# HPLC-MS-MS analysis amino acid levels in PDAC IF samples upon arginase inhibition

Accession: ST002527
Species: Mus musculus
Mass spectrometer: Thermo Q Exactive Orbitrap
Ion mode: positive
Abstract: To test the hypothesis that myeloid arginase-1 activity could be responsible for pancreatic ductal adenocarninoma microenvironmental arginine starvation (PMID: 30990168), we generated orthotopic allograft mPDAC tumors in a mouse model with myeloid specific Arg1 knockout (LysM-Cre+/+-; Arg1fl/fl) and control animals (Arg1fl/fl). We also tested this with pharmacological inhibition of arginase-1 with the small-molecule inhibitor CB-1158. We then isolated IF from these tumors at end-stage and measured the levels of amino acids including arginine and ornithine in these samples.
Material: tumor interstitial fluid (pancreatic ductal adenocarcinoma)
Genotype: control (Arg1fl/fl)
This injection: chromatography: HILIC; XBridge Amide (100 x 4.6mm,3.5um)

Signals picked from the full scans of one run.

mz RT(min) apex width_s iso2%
427.2453 3.82 8.3e4 8 -
214.1800 3.84 5.5e5 10 -
441.1304 3.84 3.5e5 8 -
316.2115 3.84 2.3e5 8 -
283.1175 3.84 1.4e5 10 -
286.2484 3.84 1.0e5 7 -
447.2926 3.84 8.8e4 6 -
447.2005 3.84 5.9e4 7 -
368.2614 3.84 4.9e4 8 -
420.2012 3.86 6.7e5 7 -
166.0862 3.86 2.9e5 11 -
442.3366 3.86 2.3e5 7 -
319.2264 3.86 1.7e5 8 -
463.2663 3.86 1.5e5 8 -
429.3138 3.86 1.2e5 6 -
449.3254 3.86 1.1e5 7 -
151.0865 3.86 1.1e5 7 -
347.1596 3.86 9.7e4 7 -
456.3165 3.86 9.7e4 9 -
369.2743 3.86 8.3e4 10 -
427.3266 3.86 8.3e4 7 -
200.1644 3.86 7.8e4 10 -
461.2268 3.86 7.7e4 4 -
357.1591 3.86 6.2e4 6 -
110.0712 3.86 5.9e4 10 -
115.0753 3.86 5.5e4 25 -
382.2582 3.86 4.9e4 8 -
290.1959 3.86 3.3e4 7 -
172.1331 3.89 2.6e5 15 -
485.3570 3.89 2.2e5 19 -
384.2952 3.89 1.3e5 9 -
303.2315 3.89 1.1e5 9 -
390.0710 3.89 1.1e5 10 -
235.1551 3.89 8.9e4 7 -
149.0597 3.89 8.5e4 13 -
254.2478 3.89 8.5e4 7 -
211.0963 3.89 8.3e4 12 -
165.1022 3.89 6.7e4 13 -
292.2116 3.89 4.6e4 6 -
431.2667 3.89 3.3e4 7 -
136.0215 3.91 2.4e5 20 -
240.2321 3.91 9.4e4 10 -
146.0600 3.94 4.9e4 20 -
238.1202 3.94 3.5e4 13 -
243.1827 3.96 8.2e4 12 -
450.3162 3.96 3.8e4 10 -
464.3136 3.96 3.3e4 7 -
180.1018 3.96 2.6e4 10 -
210.1025 3.96 2.5e4 10 -
198.1276 3.99 1.6e5 16 -
184.0732 3.99 1.4e5 12 -
442.3004 3.99 6.1e4 13 -
124.9998 3.99 5.3e4 12 -
472.3286 3.99 4.8e4 9 -
100.0393 3.99 4.3e4 18 -
310.2221 3.99 2.7e4 10 -
354.2484 3.99 2.7e4 9 -
90.0913 4.01 3.0e5 19 -
494.3416 4.01 4.7e4 12 -
216.1956 4.01 3.6e4 13 -
435.2943 4.01 2.8e4 7 -
288.1493 4.03 3.5e5 16 -
264.1805 4.03 1.3e5 16 -
229.1434 4.03 1.1e5 19 -
402.3934 4.03 9.5e4 9 -
443.3082 4.03 8.6e4 9 -
146.1175 4.03 8.4e4 16 -
486.3269 4.03 6.5e4 13 -
413.2792 4.03 5.5e4 10 -
421.2949 4.03 5.4e4 10 -
252.1471 4.03 5.1e4 12 -
401.2824 4.03 5.1e4 10 -
326.2536 4.03 4.7e4 15 -
463.2302 4.03 4.6e4 9 -
309.2268 4.03 4.2e4 12 -
109.1012 4.03 4.1e4 22 -
434.7791 4.03 3.7e4 7 -
279.2316 4.03 3.7e4 16 -
86.0236 4.03 3.4e4 16 -
245.1382 4.03 3.0e4 10 -
127.1117 4.03 2.6e4 12 -
419.1694 4.06 3.9e5 10 -
326.3778 4.06 2.7e5 7 -
436.1960 4.06 2.7e5 10 -
401.1588 4.06 1.2e5 12 -
283.1175 4.06 1.0e5 13 -
465.3209 4.06 8.7e4 9 -
255.0651 4.06 8.6e4 10 -
487.3339 4.06 8.5e4 10 -
381.2103 4.06 8.4e4 9 -
153.1346 4.06 4.9e4 15 -
398.7612 4.06 4.4e4 10 -
186.1488 4.06 2.8e4 16 -
324.2014 4.06 2.4e4 7 -
330.3363 4.08 6.9e5 10 -
212.2007 4.08 2.8e5 12 -
251.1853 4.08 1.7e5 12 -
285.0756 4.08 3.9e4 9 -
466.1747 4.11 3.3e5 9 -
289.1409 4.11 6.6e4 10 -
273.1672 4.11 5.9e4 10 -
223.1076 4.11 5.8e4 9 -
428.2849 4.11 5.3e4 9 -
441.1510 4.11 5.0e4 9 -
455.1633 4.11 4.8e4 13 -
458.4198 4.11 4.7e4 7 -
296.2066 4.11 3.3e4 7 -
91.0582 4.11 3.3e4 18 -
431.0973 4.11 2.9e4 15 -
250.1648 4.11 2.6e4 6 -
298.3465 4.13 7.3e5 9 -
120.0556 4.13 5.2e5 11 -
313.3210 4.13 4.8e5 7 -
316.3206 4.13 4.6e5 9 -
187.1440 4.13 3.1e5 13 -
263.2003 4.13 2.0e5 10 -
285.1098 4.13 1.8e5 12 -
437.1927 4.13 1.6e5 12 -
368.4244 4.13 1.6e5 9 -
458.3134 4.13 1.5e5 10 -
269.1357 4.13 1.3e5 12 -
414.2873 4.13 1.2e5 10 -
457.1252 4.13 1.2e5 10 -
303.1327 4.13 5.9e4 6 -
341.1484 4.13 5.8e4 9 -
357.1220 4.13 5.0e4 7 -
303.1205 4.13 4.7e4 7 -
384.2585 4.13 4.6e4 10 -
493.2405 4.13 4.5e4 7 -
345.1307 4.13 4.3e4 10 -
461.2275 4.13 4.3e4 10 -
471.3076 4.13 3.9e4 9 -
359.2191 4.13 3.8e4 9 -
319.0945 4.13 3.5e4 9 -
340.2324 4.13 3.5e4 6 -
134.0711 4.13 3.5e4 20 -
449.2141 4.13 3.5e4 7 -
109.0760 4.13 3.3e4 15 -
83.0690 4.13 2.4e4 15 -
238.1314 4.16 1.6e5 7 -
436.3005 4.16 1.3e5 12 -
480.3264 4.16 1.3e5 10 -
286.3102 4.16 1.2e5 14 -
108.0807 4.16 1.1e5 16 -
488.3421 4.16 9.9e4 9 -
444.3158 4.16 6.5e4 10 -
319.2266 4.16 5.9e4 14 -
465.2454 4.16 5.8e4 7 -
289.2271 4.16 5.3e4 7 -
421.2192 4.16 4.7e4 6 -
351.1927 4.16 4.7e4 10 -
319.1067 4.16 4.5e4 7 -
401.1935 4.16 4.4e4 10 -
245.1148 4.16 3.7e4 10 -
375.1929 4.16 3.5e4 7 -
82.9449 4.16 3.2e4 9 -
207.1239 4.16 3.1e4 15 -
369.1412 4.16 3.1e4 6 -
96.0556 4.16 2.7e4 16 -
186.1123 4.16 2.6e4 13 -
270.3154 4.18 5.7e5 7 -
351.2538 4.18 3.6e5 6 -
407.2794 4.18 1.9e5 7 -
299.1390 4.18 1.8e5 7 -
301.1174 4.18 1.5e5 7 -
473.3184 4.18 1.4e5 8 -
317.0911 4.18 1.2e5 6 -
401.2287 4.18 1.0e5 6 -
468.1911 4.18 8.8e4 6 -
312.3619 4.18 8.6e4 6 -
285.1231 4.18 7.3e4 8 -
451.1643 4.18 6.6e4 7 -
328.3570 4.18 6.3e4 6 -
400.2901 4.18 5.8e4 7 -
201.1233 4.18 5.1e4 7 -
328.3207 4.18 3.7e4 17 -
91.0522 4.18 3.0e4 9 -
360.0607 4.18 2.7e4 7 -
451.3052 4.20 2.1e5 8 -
429.2923 4.20 1.9e5 7 -
298.0304 4.20 1.8e5 9 -
469.1961 4.20 1.4e5 9 -
314.0047 4.20 1.4e5 7 -
237.1697 4.20 1.1e5 7 -
386.2752 4.20 1.0e5 9 -
318.2790 4.20 9.5e4 9 -
330.2638 4.20 7.9e4 11 -
297.2420 4.20 4.6e4 8 -
169.1335 4.20 4.5e4 10 -
215.1257 4.20 4.2e4 49 -
201.1120 4.20 3.3e4 6 -
406.2021 4.23 4.2e5 9 -
431.2395 4.23 3.6e5 7 -
96.8022 4.23 2.3e5 9 -
474.3259 4.23 2.1e5 10 -
89.0590 4.23 1.1e5 6 -
342.2489 4.23 9.6e4 6 -
243.0992 4.23 9.4e4 7 -
106.2910 4.23 6.0e4 6 -
65.0193 4.23 4.6e4 48 -
